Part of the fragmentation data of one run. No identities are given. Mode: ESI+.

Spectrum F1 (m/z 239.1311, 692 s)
233.9206 6.93
220.9477 8.61
216.9082 5.74
211.9431 11.32
203.9373 5.07
178.9533 8.11
170.9146 10.64
163.0747 100.00
160.9381 7.77
155.0081 5.07
133.0845 6.08
133.0300 6.42
106.0338 5.07
105.0350 62.35

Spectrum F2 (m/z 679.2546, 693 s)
641.0646 8.57
630.1506 10.79
626.6533 8.89
610.6823 9.84
608.7907 7.93
597.9406 11.43
459.8243 11.11
368.9574 7.62
366.1394 25.71
365.1367 100.00
361.0293 10.47
338.1147 9.52
337.1024 63.48
188.1049 8.89

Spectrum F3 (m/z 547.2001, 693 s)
537.0184 7.03
531.7123 6.23
527.5092 9.44
526.9877 23.90
526.5110 9.03
525.9979 8.44
521.8774 5.82
338.1019 13.05
337.1063 100.00
329.9746 5.42
292.9288 6.02
233.0622 7.03
133.9702 8.84
115.9567 11.65

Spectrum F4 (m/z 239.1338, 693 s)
234.9289 6.86
233.9276 7.02
229.9540 6.54
221.1076 5.26
211.9381 18.98
199.0063 4.79
192.9155 6.54
170.9121 5.90
164.0776 17.70
163.0748 100.00
123.0399 4.79
105.0341 36.21
89.0599 5.42
77.0412 5.26

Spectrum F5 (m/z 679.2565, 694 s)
543.7704 7.39
532.7435 4.75
521.7936 5.11
386.9263 4.40
375.0573 4.75
367.1536 4.93
366.1392 27.64
365.1360 100.00
338.1195 5.63
337.1047 42.77
334.8599 4.23
225.0714 4.58
105.0329 6.87

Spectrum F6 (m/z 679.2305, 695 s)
631.2896 6.25
464.8473 9.00
440.8129 6.00
417.0669 8.25
397.8877 6.25
375.0335 7.75
366.1387 31.25
365.1359 100.00
365.0876 8.75
338.1109 14.50
337.1067 47.00
284.8781 8.00
163.0789 9.00
105.0327 16.50

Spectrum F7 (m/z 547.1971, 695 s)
526.9843 15.20
526.4937 12.12
507.2522 5.77
504.3288 7.89
499.7460 6.35
493.8402 5.96
492.8193 6.35
458.4198 6.15
338.1100 23.07
338.0709 5.38
337.1047 100.00
337.0579 7.31
316.3181 8.07
233.0814 14.04

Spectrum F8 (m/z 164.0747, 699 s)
164.0772 19.64
162.0001 4.98
161.0012 7.33
139.9868 4.45
136.9504 5.76
131.9734 6.55
129.0639 4.45
124.0908 4.98
124.0724 5.76
118.9699 4.19
106.0373 29.59
105.0325 100.00
99.9532 7.33
77.0373 6.81

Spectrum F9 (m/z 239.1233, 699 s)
233.9194 9.31
211.9387 23.40
204.9485 10.11
195.0502 8.25
193.9340 9.84
193.0139 6.92
188.9230 16.76
178.9487 9.31
178.9357 7.98
170.9207 6.92
164.0853 16.49
163.0743 100.00
163.0543 16.49
105.0324 34.03

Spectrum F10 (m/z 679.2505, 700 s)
606.2565 8.29
597.9550 8.52
570.9848 8.75
525.3839 5.61
517.7479 5.38
490.8758 6.28
376.8550 5.38
366.1942 7.85
366.1370 15.92
365.1351 100.00
338.1128 13.45
337.1078 55.62
243.0972 5.61
105.0343 19.06

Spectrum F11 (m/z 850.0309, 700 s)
809.0024 19.75
808.0012 100.00
789.9911 6.99
762.9450 5.32
696.9828 5.62
675.9901 12.61
675.9239 5.62
655.9811 5.17
644.6825 4.41
608.9389 5.32
550.7787 4.71
299.9297 4.56
245.9435 8.51
183.0932 5.01

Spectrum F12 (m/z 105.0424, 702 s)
95.0524 72.86
83.9988 53.27
77.0380 100.00
77.0206 18.49

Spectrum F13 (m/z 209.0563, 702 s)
205.1541 8.59
184.9655 6.77
183.0291 4.43
175.0956 7.55
173.9277 6.25
168.9216 8.86
162.0120 4.69
150.9920 10.68
149.9618 4.17
149.0581 100.00
116.0016 6.77
105.0322 59.38

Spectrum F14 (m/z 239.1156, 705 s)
219.0557 6.31
211.9405 7.10
203.1762 5.72
198.9698 6.51
188.9247 12.43
180.9082 6.71
168.9206 6.12
164.0779 11.05
163.0746 100.00
162.9231 5.33
149.0605 6.31
106.0353 7.30
105.0324 29.20
101.0589 5.52

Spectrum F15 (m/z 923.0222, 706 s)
923.0134 100.00
790.9868 7.16
789.9907 54.08
678.9772 6.31
677.9782 30.96
657.9711 6.80
565.9608 17.67
453.9498 10.51
451.9521 6.01
321.9280 12.25
250.9125 8.98
247.9317 16.58
245.9368 6.59
229.9211 6.29

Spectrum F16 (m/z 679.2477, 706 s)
617.8964 4.64
367.1393 7.17
366.1363 23.91
365.1336 100.00
338.1238 6.19
338.0943 5.20
337.1029 52.34

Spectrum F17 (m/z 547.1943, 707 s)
526.9888 8.58
483.0041 5.12
451.4926 4.01
430.9811 4.70
338.1094 15.49
337.1042 100.00
336.9695 5.12
233.0791 25.85

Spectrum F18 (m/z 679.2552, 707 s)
639.2499 4.68
634.9975 6.35
625.4569 4.18
534.7539 5.18
466.8105 7.36
444.9294 4.35
377.7291 4.68
366.1380 31.45
365.1358 100.00
339.1393 4.18
338.1109 9.03
337.1060 66.06
324.8650 4.51
105.0313 6.35

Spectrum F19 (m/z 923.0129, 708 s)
923.0144 100.00
790.9941 7.84
789.9890 50.69
678.9774 5.81
677.9753 36.00
565.9605 19.06
543.9610 5.77
453.9457 5.83
433.9390 4.85
321.9290 12.01
319.9326 6.10
247.9320 13.02
245.9355 6.00
229.9221 6.13

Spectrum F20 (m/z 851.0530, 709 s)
810.0414 4.82
809.0096 20.18
808.0877 4.53
807.9969 100.00
675.9756 19.15
655.9866 5.85
583.9738 7.02
563.9678 6.87
543.9557 10.09
451.9717 6.29
431.9572 4.53
319.9303 6.29
308.8693 4.68
247.9354 5.41

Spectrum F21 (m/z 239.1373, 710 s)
235.0208 5.58
234.9338 4.61
212.9492 6.35
211.9473 5.00
198.9099 7.31
193.9306 4.23
178.9497 4.23
170.9118 8.65
169.9320 4.81
164.0671 13.66
163.0743 100.00
135.9018 4.81
105.0336 27.49
77.0380 4.61

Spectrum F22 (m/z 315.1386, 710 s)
150.0622 15.77
149.0595 100.00
105.0340 13.21

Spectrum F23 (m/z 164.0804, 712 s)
152.0441 9.42
148.0840 6.02
139.9824 6.81
123.0418 5.24
106.0288 7.33
105.0337 100.00
105.0084 6.02

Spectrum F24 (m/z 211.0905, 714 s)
188.9230 5.29
150.0627 11.20
149.0588 100.00
149.0254 4.25
105.0331 52.00

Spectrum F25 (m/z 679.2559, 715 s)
607.1821 4.83
548.2898 4.83
463.6949 4.28
386.0557 4.42
366.1335 14.37
365.1356 100.00
338.1078 12.99
337.1038 30.25
310.8316 4.70

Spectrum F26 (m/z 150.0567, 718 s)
144.9998 5.88
140.9504 8.36
133.0178 5.26
132.0031 26.63
131.9579 10.21
128.9445 8.98
122.0182 9.60
110.0101 7.43
106.0337 11.15
105.0355 100.00
95.0441 7.43
77.0412 14.86

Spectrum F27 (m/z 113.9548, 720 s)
108.9571 93.86
104.0053 12.75
100.9440 43.89
90.9480 100.00

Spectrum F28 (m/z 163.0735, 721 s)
163.0746 100.00
143.9598 12.15
139.9865 4.34
131.0361 7.16
119.0002 9.33
106.0337 6.94
105.0340 66.36
99.0407 4.99
97.0254 4.77

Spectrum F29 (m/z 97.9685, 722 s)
97.9648 22.14
96.0088 79.20
88.0077 18.79
87.0042 100.00
85.9998 12.08
74.9523 13.43

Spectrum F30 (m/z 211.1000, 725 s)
193.9258 4.14
149.0602 100.00
106.0361 4.46
105.0331 52.49

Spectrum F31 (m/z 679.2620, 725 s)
653.4325 4.71
640.7545 5.26
586.8399 5.07
580.9240 4.71
570.3754 5.07
504.9482 5.26
428.9062 9.24
366.1357 19.57
365.1367 100.00
339.1129 10.87
338.1076 8.70
337.1710 5.44
337.1025 51.07
337.0211 4.53

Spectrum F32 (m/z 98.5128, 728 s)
96.0094 100.00
90.9481 17.39
87.0079 40.00
81.8779 13.92

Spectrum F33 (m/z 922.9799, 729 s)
808.0048 8.62
790.9962 12.40
789.9911 100.00
678.9737 11.76
677.9764 65.89
657.9650 11.20
565.9608 41.36
453.9494 21.61
341.9331 9.13
321.9298 26.66
250.9127 10.96
247.9314 27.97
229.9201 12.99
175.9870 9.46

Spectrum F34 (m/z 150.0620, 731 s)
150.0631 76.44
132.0047 6.67
123.1184 4.29
114.9799 6.19
106.0372 5.48
105.9616 4.76
105.0332 100.00
105.0036 5.24
95.0510 6.19
89.0590 7.15

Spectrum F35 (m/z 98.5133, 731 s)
96.0087 100.00
92.0121 22.56
87.0043 72.93

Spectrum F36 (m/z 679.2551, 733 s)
628.5452 4.98
610.3464 6.05
598.4146 4.98
586.7565 5.87
575.2922 4.98
447.8089 7.29
433.7566 4.80
367.1332 6.94
366.1382 20.46
365.1363 100.00
364.8695 6.41
338.1063 8.72
337.1049 58.35
229.0311 4.45

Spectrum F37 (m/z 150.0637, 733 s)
150.0643 48.17
148.0281 5.12
146.0282 4.92
140.9502 4.71
132.0037 12.91
122.0186 9.22
105.9641 4.92
105.0327 100.00
77.0387 12.50

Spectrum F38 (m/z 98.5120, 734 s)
96.0092 73.28
87.9966 9.96
87.0424 14.34
87.0041 100.00

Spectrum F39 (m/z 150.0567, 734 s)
132.0022 5.55
120.9572 11.36
109.0655 6.31
106.0358 15.65
105.1298 4.04
105.0333 100.00
104.0499 6.06
95.0457 5.05
89.0589 6.31
88.0145 7.58

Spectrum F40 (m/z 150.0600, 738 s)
150.0617 66.40
133.0886 4.85
132.0014 7.43
118.9970 5.33
108.0637 5.01
106.0379 9.69
105.0329 100.00
104.0078 4.85

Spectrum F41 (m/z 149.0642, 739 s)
105.0346 100.00
77.0379 6.54

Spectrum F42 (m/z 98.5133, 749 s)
96.0098 59.48
87.0047 100.00

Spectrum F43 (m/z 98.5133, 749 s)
97.0128 28.45
96.0112 95.06
87.0025 100.00
78.0008 21.95

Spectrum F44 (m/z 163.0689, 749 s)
160.0468 10.81
160.0251 5.97
157.0591 9.33
149.0632 13.06
145.0221 10.81
135.9897 11.56
123.0401 13.43
121.0670 11.19
105.0328 100.00

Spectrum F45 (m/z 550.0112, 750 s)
527.4960 4.94
526.9901 13.29
338.1114 28.76
337.1046 100.00
233.0794 19.76
133.9739 7.10

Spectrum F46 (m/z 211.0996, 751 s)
150.0618 21.20
149.0599 100.00
149.0304 6.02
106.0343 5.18
105.0331 48.61

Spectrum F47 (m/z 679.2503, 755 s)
509.2640 4.71
367.1405 6.45
366.1412 16.99
366.0976 4.22
365.1360 100.00
338.1066 15.50
337.1046 32.76
337.0663 6.70
215.0236 4.10
163.0746 5.09

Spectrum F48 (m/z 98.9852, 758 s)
98.9835 100.00
96.0094 62.26
87.0045 98.00

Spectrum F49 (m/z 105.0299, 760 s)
95.0541 71.99
77.0366 100.00

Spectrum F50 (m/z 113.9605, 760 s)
113.9636 100.00
109.9592 7.65
108.9562 25.76
100.9435 21.35
90.9475 30.15

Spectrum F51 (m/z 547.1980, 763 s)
469.0646 4.62
338.1092 16.21
337.1029 100.00
233.0797 14.79

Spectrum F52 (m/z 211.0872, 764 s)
150.0634 13.32
149.0593 100.00
149.0277 4.14
105.0338 25.44

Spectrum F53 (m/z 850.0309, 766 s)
850.0381 22.30
809.0071 25.90
808.0015 100.00
655.9840 15.77
583.9905 6.98
556.5837 6.98
540.7191 7.66
471.9731 7.21
465.9050 7.21
456.9484 6.98
451.9519 11.04
431.9521 16.44
297.9336 9.01
248.9134 7.43

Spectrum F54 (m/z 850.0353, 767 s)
850.0438 15.11
808.9981 8.33
808.0029 100.00
695.9903 6.59
675.9713 6.01
574.0049 8.92
563.9625 5.62
523.9532 6.20
460.0043 5.81
451.9394 8.92
352.8629 9.30
328.9799 6.40
299.9272 6.78
233.0812 5.43

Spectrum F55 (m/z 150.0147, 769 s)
150.0127 23.14
135.0387 10.11
132.0049 8.09
122.0193 8.09
116.9650 5.62
113.9428 4.72
110.0033 5.62
106.0381 8.54
105.0333 100.00
104.0116 5.17
95.0499 7.86

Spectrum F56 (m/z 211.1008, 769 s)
150.0605 13.09
149.0590 100.00
105.0336 55.66

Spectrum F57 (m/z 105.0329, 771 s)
105.0338 100.00
95.0478 22.35
77.0391 19.71

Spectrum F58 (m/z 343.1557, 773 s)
164.0771 10.19
163.0746 100.00
105.0335 26.15

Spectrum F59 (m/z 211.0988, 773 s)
150.0629 10.67
149.0597 100.00
105.0339 42.87

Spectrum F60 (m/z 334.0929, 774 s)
150.0643 13.83
149.0594 100.00
105.0347 8.88

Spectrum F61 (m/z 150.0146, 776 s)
150.0135 12.93
134.0077 6.46
132.0053 5.22
127.0121 5.97
126.9739 4.73
125.9363 5.22
122.0245 11.94
119.0585 6.71
106.0365 12.18
105.0334 100.00
95.0501 8.45
77.0386 5.97

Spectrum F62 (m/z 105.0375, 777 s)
105.0342 100.00
95.0512 15.93

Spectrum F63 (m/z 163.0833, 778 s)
156.9691 13.80
151.0301 7.25
139.9844 6.55
131.9743 6.55
116.9725 7.59
113.9625 9.31
105.0338 100.00
78.9966 8.97

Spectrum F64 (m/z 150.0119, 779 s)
150.0109 40.22
142.9332 8.81
140.9557 17.62
132.9328 7.28
132.0034 7.28
131.0715 14.94
126.9695 12.26
122.0187 12.26
106.0352 7.66
105.0330 100.00
77.0296 11.11

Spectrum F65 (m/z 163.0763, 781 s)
163.0750 100.00
144.0378 5.04
139.9838 10.07
137.0147 8.01
105.0329 59.72

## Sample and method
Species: Homo sapiens
Mass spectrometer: maXis
Material: feces
Project: Danone fermentation study
Repository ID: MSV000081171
